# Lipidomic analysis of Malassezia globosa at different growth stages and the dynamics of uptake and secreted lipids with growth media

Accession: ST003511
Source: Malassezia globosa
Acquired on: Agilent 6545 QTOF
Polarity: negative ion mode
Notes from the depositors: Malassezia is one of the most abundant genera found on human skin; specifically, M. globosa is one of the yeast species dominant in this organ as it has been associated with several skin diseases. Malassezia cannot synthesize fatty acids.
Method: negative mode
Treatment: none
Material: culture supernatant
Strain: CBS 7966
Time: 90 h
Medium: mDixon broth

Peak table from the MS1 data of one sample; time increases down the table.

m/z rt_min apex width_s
200.060 24.18 1.2e3 4
305.104 24.18 1.2e3 5
1984.450 24.18 1.2e3 4
1675.391 24.18 1.1e3 34
557.351 24.18 1.0e3 5
374.110 24.18 1.0e3 2
144.052 24.18 2.7e3 6
265.052 24.18 2.1e3 7
264.055 24.18 1.9e3 4
1823.428 24.18 1.3e3 7
173.060 24.18 1.1e3 7
203.019 24.18 9.5e2 2
318.104 24.19 2.6e3 3
172.064 24.19 1.6e3 3
129.002 24.19 1.5e3 4
1678.393 24.19 1.4e3 9
1603.374 24.19 1.3e3 11
146.991 24.19 9.6e2 5
319.100 24.20 2.7e3 4
275.057 24.20 2.0e3 6
277.054 24.20 1.5e3 5
276.058 24.20 1.5e3 4
404.103 24.20 1.2e3 3
1826.430 24.20 2.2e3 13
216.054 24.20 1.5e3 5
317.107 24.20 1.3e3 4
202.999 24.20 1.2e3 8
294.182 24.20 1.2e3 7
755.533 24.20 1.1e3 29
117.000 24.20 9.8e2 7
428.271 24.21 1.7e3 6
147.009 24.21 1.5e3 9
157.014 24.21 1.3e3 4
247.062 24.21 1.1e3 7
289.109 24.21 9.5e2 4
104.997 24.21 1.8e3 11
431.300 24.22 1.1e3 5
173.061 24.22 1.9e3 6
261.004 24.22 1.4e3 5
174.007 24.23 1.1e3 9
1825.430 24.24 2.4e3 13
415.322 24.24 2.0e3 7
1676.394 24.24 1.2e3 33
557.367 24.24 9.9e2 9
1828.428 24.25 1.4e3 13
418.326 24.26 2.0e3 12
315.077 24.26 1.3e3 4
313.218 24.26 1.7e3 9
462.330 24.27 1.1e3 4
488.367 24.27 1.0e3 5
412.313 24.28 1.5e3 11
517.321 24.28 1.3e3 12
543.444 24.28 1.2e3 5
755.624 24.29 1.9e3 9
813.600 24.30 9.7e2 14
474.316 24.30 2.6e3 13
573.308 24.30 1.1e3 8
500.365 24.31 1.9e3 17
502.365 24.31 1.4e3 10
461.330 24.31 2.4e3 12
399.313 24.31 1.5e3 13
756.627 24.31 1.4e3 9
769.622 24.32 1.1e3 9
475.315 24.32 1.0e3 18
175.874 24.32 1.0e3 6
1037.790 24.32 1.8e3 3
428.307 24.32 1.4e3 11
923.795 24.32 1.2e3 3
430.306 24.32 1.2e3 7
532.319 24.32 9.7e2 9
485.317 24.33 2.5e3 10
527.449 24.33 2.2e3 15
460.336 24.33 1.6e3 5
136.863 24.33 9.8e2 12
134.865 24.34 2.0e3 38
1053.887 24.34 1.9e3 4
501.307 24.34 1.0e3 8
531.318 24.35 1.9e3 5
414.312 24.35 1.9e3 12
157.014 24.35 1.3e3 7
142.925 24.35 1.0e3 4
559.313 24.35 1.1e3 12
255.234 24.35 9.9e2 7
218.927 24.35 9.6e2 2
488.365 24.35 9.6e2 4
1054.892 24.36 1.7e3 4
530.322 24.36 1.1e3 14
1988.458 24.36 1.1e3 2
659.401 24.36 2.4e3 26
462.314 24.36 1.3e3 2
503.318 24.36 1.1e3 10
415.323 24.37 2.7e3 6
429.304 24.37 2.3e3 11
340.204 24.37 9.7e2 16
490.319 24.38 1.0e3 11
169.834 24.38 1.0e3 14
260.008 24.39 1.0e3 11
204.017 24.40 2.2e3 3
165.001 24.40 2.2e3 4
190.004 24.40 2.1e3 5
146.992 24.40 1.0e3 4
186.007 24.41 1.9e3 4
303.055 24.41 1.9e3 5
608.463 24.41 1.2e3 9
713.577 24.41 1.1e3 19
288.112 24.41 1.0e3 4
403.106 24.41 1.0e3 4
391.102 24.41 9.8e2 5
247.061 24.41 9.7e2 19
277.055 24.41 2.6e3 5
265.052 24.41 2.4e3 5
305.103 24.41 2.1e3 4
264.056 24.41 1.8e3 5
147.009 24.41 1.8e3 5
390.105 24.41 1.2e3 3
319.100 24.42 2.7e3 4
275.057 24.42 1.8e3 4
317.107 24.42 1.7e3 5
404.102 24.42 1.7e3 4
276.058 24.42 1.6e3 4
289.109 24.42 1.5e3 3
405.100 24.42 1.3e3 3
231.049 24.42 1.0e3 5
375.108 24.42 1.0e3 3
246.065 24.42 9.7e2 8
200.059 24.42 2.6e3 2
289.058 24.42 2.5e3 6
217.053 24.42 2.3e3 5
201.056 24.42 1.8e3 9
112.007 24.42 1.6e3 4
172.064 24.43 1.3e3 5
216.054 24.43 1.6e3 4
304.107 24.43 1.2e3 4
557.350 24.43 1.0e3 7
374.111 24.43 1.0e3 3
509.317 24.44 2.4e3 19
607.460 24.44 2.0e3 7
129.054 24.44 1.1e3 8
114.005 24.45 2.0e3 4
713.622 24.45 1.8e3 11
1753.410 24.45 1.4e3 32
510.320 24.46 1.5e3 6
1604.372 24.46 1.2e3 20
299.028 24.46 1.2e3 3
455.290 24.46 1.1e3 2
731.624 24.46 9.6e2 28
128.002 24.47 1.6e3 2
223.044 24.47 9.5e2 5
461.329 24.47 2.2e3 8
1751.411 24.47 1.7e3 35
167.038 24.47 1.3e3 5
414.328 24.47 1.2e3 33
1677.391 24.48 1.8e3 32
175.004 24.48 1.8e3 4
143.901 24.48 1.5e3 8
239.093 24.48 1.1e3 3
415.316 24.49 2.2e3 7
1531.350 24.50 1.0e3 5
685.545 24.50 1.0e3 17
543.301 24.50 1.0e3 8
462.327 24.50 9.4e2 2
460.317 24.50 2.7e3 7
567.381 24.51 1.7e3 18
755.625 24.51 1.4e3 5
528.452 24.51 1.1e3 26
1528.355 24.51 1.0e3 21
461.313 24.52 2.7e3 5
1602.375 24.52 1.4e3 32
415.309 24.52 2.5e3 2
485.317 24.52 1.8e3 7
515.322 24.52 1.7e3 8
1754.410 24.52 1.0e3 15
764.601 24.53 1.8e3 22
1750.412 24.53 1.8e3 22
1752.411 24.53 1.6e3 32
413.309 24.54 2.5e3 8
314.080 24.54 2.3e3 12
225.026 24.54 1.9e3 10
1530.355 24.54 1.3e3 12
1828.427 24.54 1.2e3 21
264.056 24.56 2.1e3 6
358.981 24.56 1.1e3 2
701.586 24.56 9.6e2 46
289.109 24.56 1.5e3 4
915.600 24.56 1.0e3 13
113.003 24.57 2.5e3 5
220.053 24.57 1.8e3 3
202.999 24.57 1.8e3 4
200.060 24.57 1.5e3 4
272.984 24.57 1.5e3 5
317.107 24.57 1.3e3 2
374.111 24.57 1.3e3 4
230.050 24.57 1.2e3 4
288.112 24.57 1.2e3 4
305.104 24.57 2.0e3 3
276.058 24.57 1.9e3 3
147.009 24.57 1.7e3 4
318.104 24.58 2.7e3 4
104.001 24.58 1.7e3 2
112.007 24.58 1.5e3 6
190.004 24.58 1.4e3 6
299.202 24.58 9.6e2 3
1028.871 24.58 9.4e2 70
205.013 24.58 2.6e3 5
202.002 24.58 1.1e3 5
405.099 24.59 1.3e3 4
216.055 24.59 1.3e3 3
404.102 24.59 1.2e3 4
202.019 24.59 9.9e2 6
157.014 24.59 1.5e3 6
953.663 24.59 1.4e3 7
164.005 24.59 1.0e3 2
373.065 24.60 1.6e3 3
1679.392 24.60 1.1e3 13
165.056 24.60 1.1e3 10
177.001 24.61 1.8e3 3
166.042 24.61 1.6e3 9
163.004 24.61 1.0e3 4
303.055 24.62 2.0e3 10
241.058 24.62 2.0e3 14
299.046 24.62 1.7e3 5
445.086 24.62 1.5e3 9
294.182 24.62 1.2e3 12
1647.985 24.62 1.1e3 24
170.833 24.62 1.0e3 10
954.666 24.62 9.8e2 31
381.232 24.63 1.5e3 13
309.174 24.63 1.1e3 7
1749.409 24.63 1.0e3 24
299.027 24.63 9.9e2 10
487.365 24.63 2.0e3 5
1824.431 24.63 1.6e3 19
515.322 24.63 1.3e3 5
429.303 24.63 1.1e3 5
399.294 24.63 9.9e2 6
415.307 24.64 2.5e3 4
415.323 24.64 1.9e3 5
460.317 24.64 2.3e3 4
413.308 24.64 1.9e3 3
530.468 24.64 1.3e3 18
709.649 24.64 1.2e3 39
431.300 24.64 1.1e3 2
528.452 24.64 1.0e3 10
447.315 24.65 1.6e3 5
489.318 24.66 1.7e3 4
339.328 24.66 9.8e2 9
315.077 24.67 1.5e3 19
1027.868 24.67 1.3e3 49
669.580 24.67 1.1e3 3
951.825 24.67 1.1e3 2
995.835 24.67 1.6e3 3
292.055 24.68 1.5e3 4
290.073 24.68 1.3e3 5
390.107 24.68 9.4e2 4
319.100 24.68 2.3e3 10
173.061 24.68 2.1e3 4
129.020 24.68 1.7e3 4
129.054 24.68 1.2e3 3
495.301 24.68 9.8e2 23
305.103 24.69 2.1e3 3
275.058 24.69 1.8e3 5
201.056 24.69 1.9e3 3
146.991 24.69 1.3e3 3
289.109 24.70 1.7e3 3
274.060 24.70 1.6e3 3
403.106 24.70 1.2e3 3
317.107 24.71 1.2e3 3
223.043 24.71 1.0e3 4
139.007 24.71 2.5e3 8
128.001 24.72 1.7e3 5
216.054 24.72 1.7e3 8
747.618 24.72 1.1e3 10
242.177 24.73 1.6e3 3
725.643 24.73 1.4e3 27
218.929 24.73 9.8e2 2
1902.448 24.73 9.4e2 5
449.296 24.73 9.4e2 7
337.207 24.73 2.2e3 7
415.314 24.73 2.2e3 5
488.313 24.74 2.7e3 4
501.361 24.74 1.9e3 2
413.309 24.74 1.5e3 3
461.310 24.74 1.3e3 3
225.026 24.75 1.6e3 10
304.107 24.77 1.6e3 4
479.286 24.77 1.1e3 6
288.112 24.77 1.1e3 2
189.022 24.77 9.9e2 15
146.012 24.78 1.5e3 3
203.015 24.78 1.1e3 4
405.100 24.78 9.5e2 2
391.102 24.78 9.5e2 2
265.052 24.78 2.7e3 8
133.010 24.78 2.5e3 4
263.059 24.78 1.1e3 4
289.109 24.79 1.4e3 4
191.015 24.79 2.0e3 26
384.251 24.80 1.0e3 3
190.019 24.81 1.7e3 2
447.314 24.81 1.5e3 3
459.315 24.82 2.7e3 3
458.319 24.82 1.3e3 3
415.308 24.82 1.2e3 2
501.362 24.82 1.0e3 1
1974.477 24.82 1.0e3 4
136.863 24.83 1.1e3 5
415.318 24.83 1.6e3 13
217.052 24.85 2.0e3 2
261.004 24.85 1.0e3 14
288.112 24.86 1.5e3 2
172.064 24.86 1.7e3 3
132.014 24.87 1.7e3 12
203.019 24.88 1.1e3 7
143.901 24.89 1.4e3 2
119.051 24.89 1.0e3 4
735.583 24.89 1.1e3 2
472.316 24.90 1.3e3 2
413.308 24.90 1.1e3 3
102.005 24.91 1.7e3 2
104.021 24.91 2.5e3 8
129.021 24.92 1.1e3 6
203.016 24.92 9.8e2 11
117.000 24.93 1.7e3 4
104.997 24.94 2.5e3 36
116.928 24.94 1.4e3 3
203.000 24.97 1.6e3 8
443.351 24.99 2.2e3 24
117.000 24.99 1.5e3 5
204.017 25.01 1.7e3 15
161.063 25.02 1.2e3 11
488.313 25.02 1.1e3 5
154.973 25.04 1.0e3 2
305.104 25.04 1.5e3 4
241.057 25.06 1.1e3 7
146.991 25.07 1.0e3 4
284.269 25.08 1.2e3 4
278.059 25.10 9.4e2 3
154.973 25.10 1.1e3 2
251.055 25.14 1.2e3 3
955.971 25.14 1.8e3 10
206.056 25.15 1.1e3 3
289.108 25.16 1.3e3 10
102.061 25.16 9.5e2 2
175.003 25.20 1.4e3 3
108.989 25.20 1.3e3 2
233.009 25.21 1.3e3 5
165.001 25.23 1.5e3 2
304.107 25.23 1.7e3 1
157.015 25.24 1.4e3 27
289.112 25.24 9.8e2 3
520.910 25.25 1.1e3 5
1036.992 25.25 1.1e3 4
255.233 25.27 9.5e2 4
129.003 25.28 1.2e3 3
103.057 25.30 2.5e3 36
247.061 25.32 1.0e3 3
172.064 25.34 1.8e3 2
275.057 25.39 1.4e3 12
224.029 25.42 1.1e3 8
488.311 25.43 1.1e3 3
102.957 25.43 1.3e3 2
292.055 25.43 1.3e3 7
303.055 25.43 9.6e2 5
305.103 25.47 1.2e3 2
161.063 25.49 1.3e3 5
261.004 25.49 1.1e3 5
220.053 25.58 1.2e3 2
314.081 25.58 1.2e3 4
275.058 25.59 1.1e3 9
233.009 25.60 1.2e3 4
139.007 25.61 1.8e3 4
206.056 25.61 1.4e3 2
186.007 25.61 1.1e3 3
415.312 25.61 1.3e3 2
156.013 25.63 1.2e3 6
339.328 25.63 9.8e2 2
358.983 25.65 1.1e3 7
217.052 25.66 1.3e3 2
169.833 25.67 9.5e2 5
982.991 25.68 1.7e3 6
119.052 25.69 1.1e3 4
446.319 25.70 1.1e3 2
131.052 25.71 1.2e3 4
190.020 25.71 9.6e2 7
102.005 25.71 9.4e2 6
113.003 25.73 1.4e3 4
187.004 25.73 1.3e3 2
472.316 25.74 1.1e3 5
217.054 25.74 1.2e3 15
415.319 25.75 1.4e3 5
305.103 25.77 1.0e3 4
172.064 25.78 9.9e2 4
247.062 25.80 9.7e2 7
220.051 25.80 9.6e2 2
357.986 25.81 1.1e3 10
147.009 25.82 1.3e3 4
415.315 25.83 1.1e3 5
220.053 25.83 1.0e3 8
174.007 25.85 1.3e3 2
242.177 25.88 1.2e3 5
